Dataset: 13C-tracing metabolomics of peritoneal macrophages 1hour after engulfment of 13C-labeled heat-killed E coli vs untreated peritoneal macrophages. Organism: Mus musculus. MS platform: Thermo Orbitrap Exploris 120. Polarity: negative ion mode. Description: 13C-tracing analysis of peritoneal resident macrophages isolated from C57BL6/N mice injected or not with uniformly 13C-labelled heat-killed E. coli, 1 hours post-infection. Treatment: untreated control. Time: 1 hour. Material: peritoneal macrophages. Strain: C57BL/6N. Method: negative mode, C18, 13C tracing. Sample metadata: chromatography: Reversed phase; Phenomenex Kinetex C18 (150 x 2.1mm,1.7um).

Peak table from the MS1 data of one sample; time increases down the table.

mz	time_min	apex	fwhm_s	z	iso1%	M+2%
508.965	0.68	8.8e5	3	1	17	-
314.969	0.68	8.1e5	6	-	-	-
524.996	0.68	4.1e5	3	-	-	-
826.915	0.68	2.9e5	3	-	-	-
696.932	0.68	2.8e5	3	-	-	-
536.919	0.68	2.8e5	2	-	-	-
630.903	0.68	2.7e5	3	-	-	-
524.938	0.68	2.7e5	3	-	-	-
672.971	0.68	2.7e5	3	-	-	-
752.841	0.68	2.5e5	5	-	-	-
120.032	0.68	2.5e5	22	-	-	-
567.006	0.68	2.4e5	2	-	-	-
613.891	0.68	2.1e5	3	-	-	-
768.873	0.68	2.1e5	4	-	-	-
642.912	0.68	2.0e5	2	-	-	-
842.888	0.68	2.0e5	2	-	-	-
609.898	0.68	1.9e5	2	-	-	-
826.857	0.68	1.9e5	4	-	-	-
784.847	0.68	1.8e5	4	-	-	-
654.864	0.68	1.6e5	3	-	-	-
499.911	0.68	1.5e5	4	-	-	-
478.906	0.68	1.5e5	2	-	-	-
593.895	0.68	1.4e5	2	-	-	-
890.812	0.68	1.2e5	2	-	-	-
621.878	0.68	1.2e5	2	-	-	-
558.903	0.68	1.2e5	4	-	-	-
426.961	0.69	9.8e5	4	-	-	-
630.960	0.69	4.7e5	3	-	-	-
604.867	0.69	3.6e5	5	-	-	-
654.921	0.69	3.4e5	3	-	-	-
686.870	0.69	3.4e5	4	-	-	-
720.893	0.69	2.6e5	3	-	-	-
597.917	0.69	2.5e5	2	-	-	-
670.839	0.69	2.5e5	5	-	-	-
494.949	0.69	2.4e5	3	-	-	-
487.931	0.69	2.3e5	3	-	-	-
802.896	0.69	2.3e5	3	-	-	-
744.854	0.69	2.1e5	3	-	-	-
428.977	0.69	2.1e5	3	-	-	-
760.885	0.69	2.0e5	3	-	-	-
834.845	0.69	1.8e5	4	-	-	-
142.975	0.69	1.7e5	6	-	-	-
659.924	0.69	1.6e5	2	-	-	-
600.913	0.69	1.6e5	3	-	-	-
541.919	0.69	1.4e5	3	-	-	-
454.945	0.69	1.4e5	3	-	-	-
646.934	0.69	1.3e5	2	-	-	-
640.906	0.69	1.2e5	3	-	-	-
523.901	0.69	1.2e5	2	-	-	-
382.956	0.69	1.1e5	3	-	-	-
606.883	0.69	1.1e5	2	-	-	-
580.905	0.69	5.2e5	5	-	-	-
638.890	0.69	2.9e5	4	-	-	-
596.879	0.69	2.8e5	4	-	-	-
196.983	0.69	2.6e5	5	-	-	-
702.843	0.69	2.2e5	5	-	-	-
519.908	0.69	2.1e5	4	-	-	-
507.927	0.69	2.1e5	4	-	-	-
526.897	0.69	1.6e5	5	-	-	-
588.892	0.69	1.6e5	3	-	-	-
482.928	0.69	1.4e5	4	-	-	-
570.913	0.69	1.3e5	2	-	-	-
210.983	0.69	1.3e5	1	-	-	-
634.897	0.69	1.3e5	3	-	-	-
264.953	0.69	1.1e5	5	-	-	-
166.994	0.69	1.0e6	6	-	-	-
384.951	0.69	8.6e5	5	-	-	-
71.011	0.69	5.8e5	6	-	-	-
278.987	0.69	5.1e5	5	-	-	-
646.877	0.69	4.3e5	5	1	39	-
572.918	0.69	4.2e5	3	-	-	-
94.981	0.69	4.0e5	2	-	-	-
226.996	0.69	3.9e5	2	-	-	-
548.900	0.69	3.5e5	2	-	-	-
515.914	0.69	2.4e5	2	-	-	-
560.909	0.69	2.4e5	3	-	-	-
412.946	0.69	2.3e5	6	-	-	-
157.123	0.69	2.3e5	17	-	-	-
678.882	0.69	1.9e5	4	-	-	-
564.931	0.69	1.9e5	3	-	-	-
124.002	0.69	1.7e5	3	-	-	-
350.927	0.69	1.6e5	6	-	-	-
552.894	0.69	1.6e5	2	-	-	-
173.104	0.69	1.6e5	5	-	-	-
191.020	0.69	1.3e5	2	-	-	-
306.981	0.69	1.3e5	3	-	-	-
298.932	0.69	1.2e5	4	-	-	-
320.971	0.69	9.8e4	3	-	-	-
632.862	0.69	9.2e4	3	-	-	-
612.853	0.69	8.4e4	4	-	-	-
84.991	0.70	9.3e5	6	-	-	-
466.954	0.70	8.6e5	4	1	15	-
532.926	0.70	6.4e5	5	-	-	-
354.961	0.70	5.7e5	6	-	-	-
450.923	0.70	5.6e5	5	-	-	-
490.915	0.70	5.2e5	4	-	-	-
326.966	0.70	4.6e5	6	-	-	-
556.887	0.70	3.5e5	4	-	-	-
662.851	0.70	3.0e5	4	-	-	-
330.943	0.70	2.3e5	4	-	-	-
726.805	0.70	1.7e5	4	-	-	-
800.764	0.70	1.6e5	4	-	-	-
882.766	0.70	1.5e5	2	-	-	-
768.815	0.70	1.5e5	4	-	-	-
792.777	0.70	1.5e5	2	-	-	-
518.910	0.70	1.4e5	5	-	-	-
527.895	0.70	1.3e5	3	-	-	-
580.877	0.70	1.3e5	3	-	-	-
549.961	0.70	1.2e5	2	-	-	-
566.890	0.70	1.1e5	3	-	-	-
312.951	0.70	9.4e4	3	-	-	-
582.864	0.70	8.5e4	4	-	-	-
300.953	0.70	8.3e4	3	-	-	-
160.935	0.70	7.8e5	2	-	-	-
80.917	0.70	7.4e5	10	-	-	-
540.913	0.70	6.9e5	6	-	-	-
142.996	0.70	5.5e5	6	-	-	-
498.902	0.70	5.3e5	4	-	-	-
378.922	0.70	2.8e5	4	-	-	-
734.792	0.70	2.6e5	3	-	-	-
620.841	0.70	2.6e5	5	-	-	-
159.939	0.70	2.1e5	2	-	-	-
452.938	0.70	2.0e5	5	-	-	-
466.897	0.70	1.6e5	4	-	-	-
506.889	0.70	1.4e5	4	-	-	-
484.887	0.70	1.2e5	3	-	-	-
662.880	0.70	1.2e5	2	-	-	-
596.822	0.70	1.1e5	3	-	-	-
776.802	0.70	1.1e5	4	-	-	-
856.730	0.70	9.1e4	4	-	-	-
588.835	0.71	3.9e5	4	-	-	-
710.831	0.71	1.9e5	5	-	-	-
296.919	0.71	1.8e5	3	-	-	-
353.949	0.71	1.7e5	5	-	-	-
444.894	0.71	1.7e5	4	-	-	-
312.914	0.71	1.5e5	3	-	-	-
260.937	0.71	1.5e5	4	-	-	-
160.038	0.71	1.2e5	38	-	-	-
832.769	0.71	1.1e5	2	-	-	-
551.856	0.71	1.0e5	2	-	-	-
429.889	0.71	9.9e4	2	-	-	-
176.984	0.71	9.5e4	4	-	-	-
302.948	0.71	9.0e5	5	-	-	-
408.912	0.71	5.6e5	4	-	-	-
506.832	0.71	2.4e5	4	-	-	-
144.975	0.71	2.3e5	4	-	-	-
206.950	0.71	2.3e5	3	-	-	-
628.771	0.71	2.3e5	3	-	-	-
824.725	0.71	1.9e5	3	-	-	-
710.774	0.71	1.6e5	3	-	-	-
288.932	0.71	1.6e5	4	-	-	-
562.799	0.71	1.4e5	2	-	-	-
342.883	0.71	1.4e5	2	-	-	-
176.976	0.71	1.2e5	4	-	-	-
158.939	0.71	1.2e5	2	-	-	-
206.929	0.71	1.2e5	4	-	-	-
668.763	0.71	1.2e5	3	-	-	-
530.850	0.71	1.2e5	3	-	-	-
367.882	0.71	1.1e5	3	-	-	-
898.741	0.71	1.0e5	2	-	-	-
244.963	0.72	9.5e5	4	-	-	-
334.896	0.72	5.1e5	3	-	-	-
268.924	0.72	5.1e5	3	-	-	-
244.906	0.72	4.7e5	4	-	-	-
400.868	0.72	4.2e5	4	-	-	-
432.873	0.72	3.8e5	3	-	-	-
580.848	0.72	3.0e5	4	-	-	-
498.845	0.72	3.0e5	4	-	-	-
628.828	0.72	2.3e5	4	-	-	-
694.800	0.72	2.2e5	3	-	-	-
256.927	0.72	1.9e5	3	-	-	-
408.855	0.72	1.6e5	3	-	-	-
318.922	0.72	1.4e5	3	-	-	-
400.925	0.72	1.2e5	3	-	-	-
448.847	0.72	1.0e5	3	-	-	-
284.898	0.72	8.8e4	3	-	-	-
342.940	0.72	8.8e4	2	-	-	-
230.947	0.72	8.6e4	4	-	-	-
376.907	0.72	1.0e6	3	-	-	-
100.986	0.72	8.4e5	5	-	-	-
604.809	0.72	3.5e5	3	-	-	-
538.838	0.72	3.3e5	3	-	-	-
416.842	0.72	2.2e5	3	-	-	-
115.001	0.72	1.9e5	5	-	-	-
436.907	0.72	1.6e5	4	-	-	-
572.861	0.72	1.6e5	4	-	-	-
840.699	0.72	1.5e5	3	-	-	-
456.835	0.72	1.5e5	3	-	-	-
138.999	0.72	1.5e5	6	-	-	-
476.899	0.72	1.3e5	4	-	-	-
304.946	0.72	1.3e5	3	-	-	-
840.756	0.72	1.1e5	3	-	-	-
240.947	0.72	1.0e5	5	-	-	-
774.727	0.72	9.3e4	3	-	-	-
394.896	0.72	9.3e4	3	-	-	-
396.903	0.72	8.9e4	2	-	-	-
113.993	0.72	8.4e4	2	-	-	-
458.910	0.73	8.6e5	4	1	8	-
416.899	0.73	7.2e5	4	-	-	-
368.919	0.73	6.5e5	4	1	10	-
